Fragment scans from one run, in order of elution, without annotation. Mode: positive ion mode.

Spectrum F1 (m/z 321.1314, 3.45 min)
# Major
321.133, 123.045
# Moderate
319.195, 319.156, 319.087, 303.093, 299.137, 297.108, 294.890, 271.185, 267.207, 264.095, 259.095, 257.079, 249.065, 245.123, 237.157, 234.122, 215.025, 205.025, 201.152, 195.131, 191.105, 185.075, 176.826, 173.128, 168.071, 167.072, 155.105, 155.061, 149.070, 147.117, 145.097, 143.054, 137.096, 119.049

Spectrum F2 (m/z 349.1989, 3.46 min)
# Major
349.200
# Minor
347.193, 347.142, 337.120, 324.853, 313.163, 312.126, 277.091, 275.196, 257.136, 251.129, 234.106, 233.079, 228.105, 223.167, 212.985, 209.113, 201.042, 196.105, 195.043, 179.086, 164.936, 155.105, 151.837, 149.055, 139.075, 137.093, 136.124, 127.038, 123.117, 123.030, 114.108, 107.088, 99.083, 97.061, 86.096

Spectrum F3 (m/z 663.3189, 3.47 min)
# Major
350.198, 349.199, 337.106, 181.049
# Moderate
661.213, 637.542, 540.057, 480.204, 470.686, 433.151, 426.256, 381.139, 379.147, 378.174, 372.061, 367.040, 365.140, 365.085, 351.217, 347.185, 344.104, 343.100, 338.109, 333.208, 331.995, 325.195, 311.124, 288.109, 249.038, 242.026, 220.078, 217.082, 182.056, 152.082, 108.052, 101.058

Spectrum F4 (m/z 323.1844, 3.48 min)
# Major
323.182
# Moderate
321.174, 215.029, 209.111, 123.046
# Minor
307.169, 305.170, 293.093, 291.049, 277.094, 269.150, 269.106, 267.159, 258.137, 249.151, 229.161, 229.097, 224.890, 222.973, 212.076, 204.055, 199.001, 193.119, 183.111, 183.096, 165.994, 162.106, 155.084, 153.092, 151.077, 149.056, 123.080, 121.104, 111.120, 99.044, 86.096

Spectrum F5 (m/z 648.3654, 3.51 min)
# Major
648.365, 337.104
# Moderate
646.384, 338.110
# Minor
645.888, 335.185, 89.056

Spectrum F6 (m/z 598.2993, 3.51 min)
# Major
598.303, 184.075
# Moderate
596.295, 596.228, 595.331, 566.345, 464.145, 461.045, 407.057, 380.015, 365.132, 337.100, 277.093, 259.093, 189.117, 186.076, 185.075, 125.001
# Minor
579.719, 501.204, 492.879, 484.023, 483.054, 455.785, 428.197, 423.718, 420.107, 417.710, 417.132, 349.187, 308.120, 302.119, 282.110, 259.130, 185.182, 149.056

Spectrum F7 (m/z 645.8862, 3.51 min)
# Major
645.889, 337.105
# Moderate
643.911, 643.402, 637.380, 621.218, 618.670, 582.471, 507.140, 499.990, 498.200, 490.267, 437.903, 429.720, 373.111, 365.131, 363.182, 341.042, 335.182, 333.180, 333.147, 328.194, 325.171, 316.108, 303.110, 283.031, 249.092, 233.160, 223.168, 167.069, 161.067, 155.074, 149.064, 147.112, 133.082, 109.103

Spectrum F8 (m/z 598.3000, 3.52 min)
# Major
598.295, 184.074
# Moderate
595.355, 595.200, 584.018, 582.309, 579.133, 562.049, 496.900, 491.255, 459.167, 457.217, 452.731, 434.205, 408.060, 407.054, 369.228, 345.182, 333.164, 285.167, 283.152, 275.298, 265.066, 251.065, 219.026, 207.095, 204.231, 198.167, 198.136, 185.079, 177.119, 176.102, 170.007, 139.079, 133.085, 86.099

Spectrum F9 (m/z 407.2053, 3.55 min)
# Major
407.209, 405.233
# Moderate
405.190, 387.075, 376.672, 364.973, 351.161, 337.124, 300.139, 296.087, 293.140, 291.125, 284.105, 283.143, 278.968, 276.921, 271.175, 265.153, 252.131, 251.121, 245.105, 245.009, 241.103, 237.044, 233.096, 233.057, 209.074, 156.113, 154.090, 151.040, 127.065, 125.098, 118.036, 109.021, 99.984, 80.022

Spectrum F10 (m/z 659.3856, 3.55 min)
# Major
343.103, 181.052
# Moderate
655.336, 649.198, 610.121, 551.059, 526.251, 511.143, 506.152, 488.016, 433.241, 418.234, 404.110, 395.083, 373.090, 368.110, 365.134, 355.084, 349.199, 349.166, 344.123, 339.739, 339.117, 324.099, 315.121, 301.329, 286.058, 210.987, 208.128, 205.030, 163.077, 145.103, 145.055, 133.085, 115.059, 89.062

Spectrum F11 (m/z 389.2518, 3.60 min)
# Major
389.251, 217.084
# Moderate
387.247, 387.193, 333.166, 303.130, 235.085, 218.086, 217.153, 156.115, 149.023
# Minor
387.157, 387.109, 353.248, 341.162, 329.119, 310.230, 308.086, 305.166, 304.126, 286.062, 276.074, 271.054, 270.106, 262.099, 262.061, 247.084, 233.092, 231.066, 194.093, 189.112, 180.069, 177.084, 173.084, 169.836, 123.044

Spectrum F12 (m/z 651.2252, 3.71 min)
# Major
338.109, 337.105
# Moderate
339.108, 335.182

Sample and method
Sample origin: Homo sapiens
Instrument: maXis
Preparation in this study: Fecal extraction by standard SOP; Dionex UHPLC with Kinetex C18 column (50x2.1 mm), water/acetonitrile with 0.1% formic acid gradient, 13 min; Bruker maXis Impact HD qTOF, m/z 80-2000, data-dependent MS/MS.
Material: feces
Dataset: Danone fermentation study
Keywords: fecal, fermentation, fermented foods
